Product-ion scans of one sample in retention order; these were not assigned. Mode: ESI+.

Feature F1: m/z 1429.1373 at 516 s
strong (>30%): 725.5558 726.5569
medium (5-30%): 1429.1383 727.5636 666.4874
weak (<5%): 667.4852 703.5764

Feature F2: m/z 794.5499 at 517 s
strong (>30%): 666.4809 542.4906 725.5546 184.0727 667.4814 726.5610
medium (5-30%): 543.4916 146.9809 613.4752 668.4877 185.0770 737.4648 544.4959 727.5534 186.0760
weak (<5%): 722.5559 668.4271 723.5779 520.5069 738.4727 667.3157 615.4774 542.3556 614.4849 725.3866 543.3373 606.5451 666.2248 605.5564 649.4996

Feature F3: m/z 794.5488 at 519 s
strong (>30%): 666.4800 725.5560 542.4875 184.0726 543.4918 667.4904 726.5543
medium (5-30%): 146.9814 185.0777 668.4852 613.4824 727.5580 737.4694 544.4946 614.4741
weak (<5%): 723.5507 543.3925 186.0763 666.3142 502.5013 738.4808 738.4348 666.2775 722.5471 520.4955 724.5461 613.4232

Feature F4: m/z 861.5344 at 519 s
strong (>30%): 725.5554 666.4783 542.4908 726.5585 667.4930
medium (5-30%): 543.4833 146.9834 727.5587 184.0746 722.5545 668.4922 544.4974 668.5322
weak (<5%): 858.1935 723.5674 727.4944 667.3088 520.4961 669.5051 858.5692 542.3399 726.4373 677.4843 728.5585 794.5196 666.2709 725.3230 667.3883 527.3035 543.4083 723.5309 794.4367 544.4423 800.5167 859.1879 471.2491

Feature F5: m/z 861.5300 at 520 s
strong (>30%): 666.4824 725.5516 542.4869 726.5578 667.4847
medium (5-30%): 543.4933 146.9839 727.5800 668.4969 184.0715 666.3886 668.4598 722.5470 543.4316 544.5037 666.3170
weak (<5%): 520.5095 859.5031 858.1804 859.1758 726.4498 723.5337 726.3897 677.5402 146.9531 727.4778 521.5023 164.9863 206.0488 542.3326 593.3871 680.5574 858.4412 487.2161 717.2841 818.5118

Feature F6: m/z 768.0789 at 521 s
strong (>30%): 184.0743 725.5598 666.4863 624.5105 627.5319 623.5029 726.5572 542.4844 146.9816
medium (5-30%): 337.2709 625.5188 667.4828 185.0783 751.5265 543.4926 628.5388 338.2651 184.0353 341.3059 623.4226 605.5389 203.1737 330.2743 341.2836 164.9943 629.5385 752.5112 725.4201 751.3937
weak (<5%): 668.4622 133.1036 606.5517 727.5571 750.5348 542.4042 626.5152

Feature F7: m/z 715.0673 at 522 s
strong (>30%): 184.0730
medium (5-30%): 666.4846 542.4932 667.4883 185.0762
weak (<5%): 543.4976 703.5714 146.9833 704.5775

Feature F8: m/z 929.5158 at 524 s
strong (>30%): 725.5576 726.5613
medium (5-30%): 666.4846 727.5630 667.4819 469.3277 793.5319 726.4376 725.4016
weak (<5%): 485.3499 794.5574 666.4140 727.4698 543.4783 810.5618

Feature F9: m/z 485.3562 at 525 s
strong (>30%): 485.3570
weak (<5%): 228.2322

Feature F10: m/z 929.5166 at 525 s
strong (>30%): 725.5511 666.4802 726.5599
medium (5-30%): 542.4811 667.4923 725.4502 727.5572 469.3238 543.4814 668.4886 469.2831
weak (<5%): 146.9806 184.0721 470.3323 543.3902 728.5695 726.4011 722.5588 725.3801 669.4692 858.5379 793.4953 722.7534 666.3062 796.5038 296.0170 792.4333

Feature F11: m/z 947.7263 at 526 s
strong (>30%): 485.3580
medium (5-30%): 486.3629 725.5598 146.9815 666.4863 811.5992 810.5898 726.5609 542.4959 485.2139 666.4144
weak (<5%): 487.3734 543.4788 184.0652 751.5336 725.4503 628.5184 751.4623 876.5208 808.4679 752.5353 727.5663 668.4925 627.4951 812.5101 809.4911 667.4708 623.5054 749.4977 818.4563 185.0826 627.5455 812.6017 489.2002 809.5887

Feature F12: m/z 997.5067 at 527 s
strong (>30%): 725.5505 666.4861 726.5564
medium (5-30%): 667.4880 542.4901 725.4551 727.5703 543.4955 725.4087 666.3728 146.9768 667.4254
weak (<5%): 184.0718 668.4949 349.2228 542.4247 666.3101 668.4495 726.4121 801.5409 727.4559 664.4760 725.3325 722.5391 811.6107

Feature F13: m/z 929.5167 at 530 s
strong (>30%): 485.3583 725.5557
medium (5-30%): 486.3616 666.4819 469.3605 726.5626 667.4830 542.4880
weak (<5%): 470.3694 146.9818 727.5523 543.4936 487.3632 666.3853 667.4306 485.2273 668.4862

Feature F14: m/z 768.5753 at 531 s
strong (>30%): 184.0730 725.5546 146.9816 666.4797 627.5265 726.5656 624.5146
medium (5-30%): 542.4876 667.4905 623.5083 543.4900 628.5378 385.2689 725.4857 625.4901 751.5120 388.2592 726.4888 752.5207 668.4721 626.5136 337.2691 164.0064 725.4330 727.5471 629.4661 123.1157 605.5536 226.9547 727.4205 727.4578 544.5001
weak (<5%): 666.3439 203.1824 330.2766 766.5735

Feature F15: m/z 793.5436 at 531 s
strong (>30%): 184.0720 666.4810 542.4880 725.5557 667.4827
medium (5-30%): 543.4891 185.0775 726.5551 146.9810 668.4908
weak (<5%): 186.0785 544.4960 727.5654 789.6195 737.4833 543.3914 613.4865 725.3842 164.0058 520.5074 667.3708

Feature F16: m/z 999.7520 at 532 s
strong (>30%): 553.3866 313.1784 554.3884
medium (5-30%): 725.5561 726.5592 555.3882 314.1789 666.4810 542.4894
weak (<5%): 315.1776 263.1957 667.4858 727.5554

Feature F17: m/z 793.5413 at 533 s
strong (>30%): 184.0717 666.4787 542.4883 725.5560 667.4813
medium (5-30%): 726.5603 543.4911 146.9814 185.0745 727.5566 186.0788 668.4932 544.4929
weak (<5%): 613.4691 737.4636 650.5154 789.6296 125.0010 751.4756 649.5204 502.4991 790.6105

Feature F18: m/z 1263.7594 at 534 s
strong (>30%): 725.5562 726.5582
medium (5-30%): 1189.6825 1190.6681 1263.7623 666.4839 1230.7754 811.5995 727.5430 1156.7107 1115.6130 810.5790 1191.6764 810.6277 1231.7421 1134.6396 1150.6504 1174.7271 703.5708 1157.6980 780.5457
weak (<5%): 1232.7817 793.5521 725.3850 1208.6888 725.4278 780.4247 184.0684 1026.6206 542.4815 1116.6083 1151.5920 667.4871 981.6417 1117.6178 1133.5575

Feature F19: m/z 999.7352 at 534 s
strong (>30%): 725.5516 553.3907 313.1796 666.4821 726.5500
medium (5-30%): 667.4837 542.4932 554.3930 555.3997 727.5604 725.4495 314.1841 668.4891 543.4905 995.6223 555.3598 146.9815 667.4152 996.6455
weak (<5%): 811.5898 263.1958 315.1859 810.5956 726.4283 727.4388 556.3895 725.2868 553.2548 728.5795 644.4468 544.4354 726.3765 556.4194 810.5101 544.4919 777.5573

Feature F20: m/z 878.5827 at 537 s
strong (>30%): 146.9815 808.4855 810.5953 809.4937 751.5210 693.4808 627.5352
medium (5-30%): 725.5532 694.4882 752.5179 811.6027 812.5992 810.5179 876.5637 808.4000 809.5833 666.4879 817.4528 542.4583 818.4644 751.5853 817.4910 695.4965 809.4163 605.5621 628.5339 810.4626 819.5202 694.4384 876.4879 489.2275 184.0532 373.2089 437.1936 404.9122 603.5203

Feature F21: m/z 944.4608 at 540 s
strong (>30%): 808.4854 809.4882
medium (5-30%): 810.4951 810.5975 167.9744 146.9805 811.6175 808.3009
weak (<5%): 725.5610 751.5081 373.2165 809.3593 749.5165 437.1878 811.5593 553.2197 876.4666 725.5068 552.2225 185.9912 552.2590 666.4777 808.6176 809.2728 726.5560 812.6020 810.3707 301.2152 530.2599 487.2106 627.5350 625.5417 674.9697 703.3679

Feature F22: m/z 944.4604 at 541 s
strong (>30%): 808.4854 809.4902
medium (5-30%): 810.4895 808.3669 146.9824 810.6240 167.9803
weak (<5%): 810.5733 552.2432 809.3613 811.6059 808.2676 373.2074 725.5566 605.5540 627.5389 480.2551 876.5745 751.5259 811.4870 480.2288 553.2330 185.9981 752.5463 301.2089 416.2324

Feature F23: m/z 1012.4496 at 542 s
strong (>30%): 808.4843 809.4794
medium (5-30%): 810.4902 810.6058 725.5545 751.5110 876.4765 666.4729 810.4246
weak (<5%): 667.5026 167.9806 373.1905 146.9380 811.6466 184.0753 876.4194 727.5629 350.2002 808.2029 185.9833

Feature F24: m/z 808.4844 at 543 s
strong (>30%): 808.4838 146.9816
medium (5-30%): 627.5277 751.5269 167.9790 184.0722 373.2086 487.2217 552.2449 605.5529 185.9908 628.5245 480.2459 301.2072
weak (<5%): 752.5219 415.2215 749.5106 765.4372 488.2168 606.5568 625.5060 553.2453 603.5388 437.1988 481.2493 626.5098 147.9834 509.1990 267.2645 530.2668 467.2603 469.2683 750.5170 487.1274 671.4960 506.3667

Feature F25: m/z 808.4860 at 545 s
strong (>30%): 808.4865 146.9812
medium (5-30%): 627.5288 184.0726 751.5243 167.9803 487.2179 605.5547 373.2082 552.2437 628.5313 480.2426 185.9906 752.5289
weak (<5%): 625.5195 606.5410 415.2232 553.2518 752.4865 749.5110 301.2075 374.2093 765.4495 509.2037 603.5349 627.4263 626.5225 488.2286 164.9915 467.2492 226.0210 750.5179 629.5317 184.0443 530.2663 124.9381

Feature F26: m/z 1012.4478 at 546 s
strong (>30%): 808.4868 809.4922
medium (5-30%): 810.5273 810.4929 810.6110 876.4752 809.4014 146.9796 725.5326 542.4991 809.3270
weak (<5%): 877.4697 726.5652 876.3589 811.6062 552.2182 876.4335 666.4855 751.4860 167.9816 808.2563 625.4675 627.5026 812.4878 808.6136 385.1611 243.2686 818.5251

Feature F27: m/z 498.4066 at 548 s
strong (>30%): 498.4026 470.4102
medium (5-30%): 191.1041 471.4150 190.1009 192.1126 219.1087 226.9596
weak (<5%): 188.1180 191.0640 193.1133 199.0988 137.1322

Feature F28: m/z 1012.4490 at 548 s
strong (>30%): 808.4879 809.4953
medium (5-30%): 810.4986 810.4402 876.4680 725.5688 812.5983 809.3844 167.9800 810.6284 146.9851 542.5004 666.4883
weak (<5%): 627.5392 373.2100 727.5670 628.5385 811.4818 142.9329 666.4522 811.6193 877.5009 190.8992 301.1939 782.5677 944.4407

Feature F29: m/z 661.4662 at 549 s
strong (>30%): 661.4620 225.0741
medium (5-30%): 601.4395 549.3420 659.5173 658.5068 207.0690 489.3123 226.0774 179.0726 377.1853 490.3148 602.4366 189.0511 550.3049 489.2309 243.0784
weak (<5%): 437.2229 164.9241 377.2200 266.1588 325.1393 151.0798 325.0511 285.1970 659.4090 601.3841 659.2932 628.4777

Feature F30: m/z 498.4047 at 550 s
strong (>30%): 498.4022
medium (5-30%): 441.3343 470.4156 158.9655 470.3729 191.1070 441.2725 175.0150 190.1107 226.9487 471.4111
weak (<5%): 359.8158 109.0517 271.1801 274.7672 471.4573 472.2973

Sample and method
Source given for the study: animalia
Instrument: maXis
Preparation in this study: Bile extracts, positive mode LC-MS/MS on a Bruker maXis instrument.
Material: bile
Method: positive mode LC-MS/MS, maXis
Study: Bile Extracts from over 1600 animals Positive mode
